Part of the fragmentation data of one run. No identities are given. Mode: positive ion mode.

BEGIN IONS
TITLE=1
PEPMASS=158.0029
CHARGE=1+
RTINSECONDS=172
153.956 14
149.987 3
146.961 28
135.946 15
131.975 10
128.951 30
125.961 9
125.003 100
114.973 3
113.964 9
108.959 3
107.950 6
106.992 32
97.008 42
90.948 9
88.969 7
78.997 6
72.937 8
59.050 3
57.071 2
55.935 30
END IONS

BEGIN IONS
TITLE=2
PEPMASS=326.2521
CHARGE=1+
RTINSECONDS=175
309.232 15
304.900 4
248.233 4
175.135 6
117.093 38
91.924 3
60.053 4
59.050 100
END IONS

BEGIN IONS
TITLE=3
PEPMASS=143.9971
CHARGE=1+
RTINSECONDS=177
122.019 100
121.966 43
120.983 7
120.025 5
116.972 3
103.956 3
102.970 13
100.112 4
99.044 6
97.008 8
88.024 2
84.960 46
79.018 2
62.930 5
56.966 3
END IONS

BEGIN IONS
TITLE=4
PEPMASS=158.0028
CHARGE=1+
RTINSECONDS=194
153.956 13
149.985 4
146.961 28
135.946 17
131.976 10
128.951 33
125.963 12
125.003 100
117.961 3
114.973 3
113.964 10
108.959 3
107.951 5
106.992 33
97.008 41
90.949 9
88.968 8
78.997 5
72.938 7
55.935 28
END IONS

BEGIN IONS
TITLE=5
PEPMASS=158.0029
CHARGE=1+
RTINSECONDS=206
153.956 14
149.987 3
146.962 29
135.946 15
131.975 12
128.951 32
125.963 11
125.003 100
117.961 3
113.964 10
108.960 4
107.952 6
106.992 37
97.008 41
90.948 10
88.968 6
78.997 5
72.937 9
57.071 3
55.935 33
END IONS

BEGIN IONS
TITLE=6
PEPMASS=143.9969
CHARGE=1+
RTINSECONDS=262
134.014 2
122.019 71
121.966 100
120.981 7
120.025 2
116.973 3
103.956 8
102.970 11
100.112 5
99.044 7
97.008 7
88.023 10
84.960 43
79.018 10
62.929 14
56.966 3
END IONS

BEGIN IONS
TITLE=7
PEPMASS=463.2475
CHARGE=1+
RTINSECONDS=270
463.250 100
449.239 10
448.226 25
447.224 4
421.208 4
406.180 2
405.178 13
339.296 11
279.153 4
215.084 2
210.115 2
209.110 11
188.109 3
184.074 24
183.045 13
157.157 2
155.012 4
83.109 2
END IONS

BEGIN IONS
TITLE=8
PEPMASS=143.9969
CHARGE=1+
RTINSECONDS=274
134.014 2
122.019 61
121.966 100
120.981 6
116.972 3
103.956 7
102.970 10
100.112 4
99.044 6
97.008 4
88.023 8
84.960 33
79.018 10
62.929 14
56.965 3
END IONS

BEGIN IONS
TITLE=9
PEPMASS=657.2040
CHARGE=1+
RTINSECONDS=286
618.182 8
617.180 52
616.177 100
616.038 3
558.166 14
557.163 29
498.150 4
END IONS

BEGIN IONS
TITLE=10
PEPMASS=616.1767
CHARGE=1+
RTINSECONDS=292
616.176 100
559.168 3
558.166 20
557.163 44
543.148 1
499.153 4
498.150 10
END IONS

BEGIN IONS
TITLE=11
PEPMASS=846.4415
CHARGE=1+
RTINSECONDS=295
416.215 4
415.212 13
281.138 4
147.065 2
136.084 2
135.081 29
129.055 3
120.089 8
119.086 100
107.086 4
69.034 3
END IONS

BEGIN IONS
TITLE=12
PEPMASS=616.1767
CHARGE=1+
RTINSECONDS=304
616.177 100
559.168 3
558.166 19
557.163 42
499.152 3
498.150 9
313.273 7
88.076 1
86.061 1
END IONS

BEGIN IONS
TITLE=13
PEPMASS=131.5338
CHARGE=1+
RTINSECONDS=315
121.966 3
118.968 2
117.960 10
116.972 5
115.964 24
113.964 18
107.013 2
106.015 5
101.012 2
100.015 3
98.007 37
97.010 78
96.009 6
89.002 50
88.004 100
87.004 54
86.097 6
78.999 2
62.929 3
END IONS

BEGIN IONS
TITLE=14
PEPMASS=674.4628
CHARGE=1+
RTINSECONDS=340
528.305 6
527.301 18
489.249 11
472.242 6
471.238 19
434.188 4
433.186 16
416.179 8
415.175 27
379.248 4
324.188 18
323.185 87
268.126 17
267.122 100
219.174 14
184.074 31
163.112 25
161.081 5
149.060 11
107.049 13
101.060 5
83.049 11
END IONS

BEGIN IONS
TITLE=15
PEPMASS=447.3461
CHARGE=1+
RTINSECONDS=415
267.110 4
210.193 5
184.047 6
183.042 100
155.011 75
98.985 29
98.979 6
90.125 4
57.071 5
57.034 3
END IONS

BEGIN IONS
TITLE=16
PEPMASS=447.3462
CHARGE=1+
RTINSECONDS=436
184.048 6
183.042 100
155.010 76
98.984 26
82.990 2
END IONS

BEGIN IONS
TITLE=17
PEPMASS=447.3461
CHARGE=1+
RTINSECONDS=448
271.148 2
184.047 4
183.042 100
155.011 68
127.017 2
98.984 25
END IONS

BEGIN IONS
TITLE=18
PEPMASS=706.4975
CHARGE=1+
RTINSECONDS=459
664.455 11
663.453 20
609.409 3
608.394 17
607.391 38
553.345 3
552.333 16
551.329 43
497.281 3
496.270 34
495.267 100
495.162 3
440.207 18
439.204 59
384.144 8
383.141 35
327.077 13
184.074 4
57.070 16
END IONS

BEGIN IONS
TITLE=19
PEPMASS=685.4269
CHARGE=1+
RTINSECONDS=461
685.435 100
653.742 3
327.037 2
91.925 3
73.029 2
59.050 2
END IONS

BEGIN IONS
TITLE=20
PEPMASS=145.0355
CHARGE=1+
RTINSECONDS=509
127.041 2
124.015 3
123.966 9
123.024 2
122.019 100
121.966 27
120.981 4
119.976 3
118.968 12
116.972 3
102.970 6
99.044 10
97.008 7
90.949 2
84.960 23
71.049 3
62.929 4
55.935 2
END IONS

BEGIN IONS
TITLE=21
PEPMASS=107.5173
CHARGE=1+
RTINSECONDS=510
97.009 22
95.012 16
94.012 2
90.949 3
88.004 8
86.006 100
85.008 4
81.045 2
79.055 4
77.001 5
72.937 6
67.935 39
67.055 7
END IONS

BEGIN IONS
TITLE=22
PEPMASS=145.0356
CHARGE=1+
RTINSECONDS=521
127.039 2
124.015 3
123.965 8
123.023 3
122.020 100
121.966 23
120.981 3
119.976 2
118.968 7
102.970 5
99.044 8
97.008 8
84.960 18
71.050 2
62.930 3
END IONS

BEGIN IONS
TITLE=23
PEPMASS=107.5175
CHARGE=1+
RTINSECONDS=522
97.009 18
95.012 19
94.013 3
88.004 7
87.005 3
86.007 100
85.007 7
81.071 3
77.002 4
72.937 5
70.943 2
67.935 28
67.055 5
END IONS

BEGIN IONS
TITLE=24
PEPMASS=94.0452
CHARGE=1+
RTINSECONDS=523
84.016 8
81.034 3
80.035 27
72.028 15
71.029 100
67.055 9
64.956 2
56.966 10
53.940 5
END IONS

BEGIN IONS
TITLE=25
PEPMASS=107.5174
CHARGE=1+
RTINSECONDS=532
97.009 15
95.012 15
88.004 6
86.007 100
85.008 5
77.002 4
72.938 3
67.935 22
67.055 4
END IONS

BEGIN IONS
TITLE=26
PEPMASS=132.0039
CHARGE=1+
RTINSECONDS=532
125.963 10
123.024 3
122.019 100
117.961 3
115.964 8
113.964 54
108.958 16
107.951 7
99.003 48
98.007 8
97.009 19
90.948 45
90.903 6
89.941 3
89.002 11
88.022 5
88.004 17
86.097 24
74.938 3
73.938 3
72.937 83
71.930 4
END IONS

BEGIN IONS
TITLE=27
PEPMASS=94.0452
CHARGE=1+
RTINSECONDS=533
84.016 6
81.034 3
80.035 29
72.938 2
72.028 19
71.029 100
67.055 7
56.966 7
53.940 2
END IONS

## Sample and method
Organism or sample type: Mus musculus
Acquired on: Q-Exactive
Preparation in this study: Small molecules extracted from frozen mesenteric lymph nodes; analysed on a Q-Exactive mass spectrometer.
Treatment: room air control
Medium: high-fat diet
Time: 6 weeks
Genotype: LDLR knockout
Latitude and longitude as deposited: 32.84 N, 117.26 W
Material: mesenteric lymph node
Title: Mouse Mesenteric Lymph Node Metabolites
Tags: Mouse, Lymph Node
MassIVE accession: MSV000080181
